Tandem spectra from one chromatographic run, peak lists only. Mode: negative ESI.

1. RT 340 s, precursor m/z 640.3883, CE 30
strong (>30%): 610.3748
medium (5-30%): 596.3614

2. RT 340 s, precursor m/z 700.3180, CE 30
strong (>30%): 700.3198
medium (5-30%): 656.3074

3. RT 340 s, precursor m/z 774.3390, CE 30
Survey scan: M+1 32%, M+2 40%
strong (>30%): 774.3373 774.3630
medium (5-30%): 774.4294 774.3129

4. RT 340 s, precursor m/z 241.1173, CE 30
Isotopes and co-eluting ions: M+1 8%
strong (>30%): 114.9733

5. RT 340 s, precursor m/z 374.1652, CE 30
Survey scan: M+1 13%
strong (>30%): 374.1702 88.0410 130.0599 216.0963 172.1079
medium (5-30%): 61.9920

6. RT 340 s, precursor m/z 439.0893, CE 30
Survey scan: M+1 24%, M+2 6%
strong (>30%): 395.1053
medium (5-30%): 65.9978

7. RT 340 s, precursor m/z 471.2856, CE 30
strong (>30%): 471.2716 471.2929

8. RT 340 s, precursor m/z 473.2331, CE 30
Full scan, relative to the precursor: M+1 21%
strong (>30%): 473.2371 443.2271 429.2018
medium (5-30%): 145.0627 399.1720 328.2005 158.0931 173.1071 202.0789
weak (<5%): 158.0990

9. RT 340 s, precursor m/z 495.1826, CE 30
strong (>30%): 495.1876 421.2013
medium (5-30%): 465.1976

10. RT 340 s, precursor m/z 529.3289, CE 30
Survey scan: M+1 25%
strong (>30%): 485.3054 499.3228 499.3021
medium (5-30%): 257.1927

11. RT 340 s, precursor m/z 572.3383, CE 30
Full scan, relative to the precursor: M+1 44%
strong (>30%): 572.3466
medium (5-30%): 258.1546

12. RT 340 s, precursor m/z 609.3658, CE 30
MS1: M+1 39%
strong (>30%): 565.3416 609.3630

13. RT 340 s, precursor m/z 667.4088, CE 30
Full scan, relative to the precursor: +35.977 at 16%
strong (>30%): 667.4103
medium (5-30%): 667.3321

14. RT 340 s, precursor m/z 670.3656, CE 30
strong (>30%): 670.3915 670.3268 670.3458
medium (5-30%): 670.4177

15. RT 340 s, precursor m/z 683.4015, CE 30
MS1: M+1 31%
strong (>30%): 683.4119
medium (5-30%): 683.3796

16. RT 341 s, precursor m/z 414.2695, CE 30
strong (>30%): 414.2726
medium (5-30%): 370.2784

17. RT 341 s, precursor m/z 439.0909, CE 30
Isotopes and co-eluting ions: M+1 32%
strong (>30%): 395.1131 65.9999 340.9156 194.0427 166.0555 200.0404
medium (5-30%): 265.1400 395.0936 212.0495 59.0129

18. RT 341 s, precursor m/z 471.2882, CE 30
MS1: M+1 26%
strong (>30%): 172.1069

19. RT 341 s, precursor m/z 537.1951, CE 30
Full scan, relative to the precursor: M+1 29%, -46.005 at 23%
strong (>30%): 493.1661

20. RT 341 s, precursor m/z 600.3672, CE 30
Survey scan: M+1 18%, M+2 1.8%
strong (>30%): 600.3633
medium (5-30%): 556.3427 570.3495 556.2681

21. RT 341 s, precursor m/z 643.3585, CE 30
strong (>30%): 599.3306

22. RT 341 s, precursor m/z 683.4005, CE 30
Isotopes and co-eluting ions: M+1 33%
strong (>30%): 653.3732

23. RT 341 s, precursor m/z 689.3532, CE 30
strong (>30%): 645.3298 689.3442

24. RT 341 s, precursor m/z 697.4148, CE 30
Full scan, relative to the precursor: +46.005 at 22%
strong (>30%): 697.4305 697.3981 697.3156

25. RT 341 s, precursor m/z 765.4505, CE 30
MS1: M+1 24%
strong (>30%): 765.4601
medium (5-30%): 765.3760
weak (<5%): 765.4090

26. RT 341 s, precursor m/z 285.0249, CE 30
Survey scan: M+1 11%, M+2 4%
strong (>30%): 80.9672 225.0070 78.9842 225.0238

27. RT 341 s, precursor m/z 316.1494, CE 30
strong (>30%): 281.1146 219.1177
medium (5-30%): 141.0691 130.0826 256.2292 113.0359

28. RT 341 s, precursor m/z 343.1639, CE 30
strong (>30%): 299.2296 283.2552 201.0284 254.9157
medium (5-30%): 191.0166 127.0828

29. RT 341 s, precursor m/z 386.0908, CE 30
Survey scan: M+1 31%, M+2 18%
strong (>30%): 61.9895

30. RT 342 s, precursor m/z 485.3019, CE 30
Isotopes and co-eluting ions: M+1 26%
strong (>30%): 485.3053
medium (5-30%): 468.2833 441.2720 145.1061
weak (<5%): 96.0122 257.1949 130.0863

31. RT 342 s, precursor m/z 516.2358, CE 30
strong (>30%): 516.2342 486.2340 472.2846 486.3181
medium (5-30%): 472.2235 472.1964 486.2889

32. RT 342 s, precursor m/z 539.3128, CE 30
strong (>30%): 539.3111
medium (5-30%): 495.3450 255.1443 512.2523

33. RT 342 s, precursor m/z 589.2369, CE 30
strong (>30%): 589.2382
medium (5-30%): 408.7322 407.8008 407.4877

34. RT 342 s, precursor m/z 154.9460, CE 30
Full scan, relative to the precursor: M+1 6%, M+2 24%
strong (>30%): 59.0144
medium (5-30%): 76.9715
weak (<5%): 136.9417 58.8346

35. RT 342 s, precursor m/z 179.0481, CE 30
strong (>30%): 90.9718 59.0161
medium (5-30%): 75.0103 41.9990

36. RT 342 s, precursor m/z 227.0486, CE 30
strong (>30%): 59.0183 135.0593 123.0070 121.0291

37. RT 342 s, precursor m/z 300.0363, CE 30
strong (>30%): 300.0385

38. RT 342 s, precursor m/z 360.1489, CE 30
strong (>30%): 144.0841 88.0415 59.0145

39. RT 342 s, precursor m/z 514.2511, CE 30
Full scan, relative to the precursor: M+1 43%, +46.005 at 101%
strong (>30%): 144.0812 61.9893

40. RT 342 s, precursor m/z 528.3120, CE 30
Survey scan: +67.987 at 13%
strong (>30%): 528.3177 284.1328

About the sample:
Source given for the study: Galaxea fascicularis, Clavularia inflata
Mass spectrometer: ABI Sciex 6600 TripleTOF
Preparation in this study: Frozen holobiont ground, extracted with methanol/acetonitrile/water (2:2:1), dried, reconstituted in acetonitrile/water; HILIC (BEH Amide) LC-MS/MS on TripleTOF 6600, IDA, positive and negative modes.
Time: 72 h
Method: HILIC, negative mode
Treatment: heat stress (33 °C)
Material: whole coral holobiont
Sample: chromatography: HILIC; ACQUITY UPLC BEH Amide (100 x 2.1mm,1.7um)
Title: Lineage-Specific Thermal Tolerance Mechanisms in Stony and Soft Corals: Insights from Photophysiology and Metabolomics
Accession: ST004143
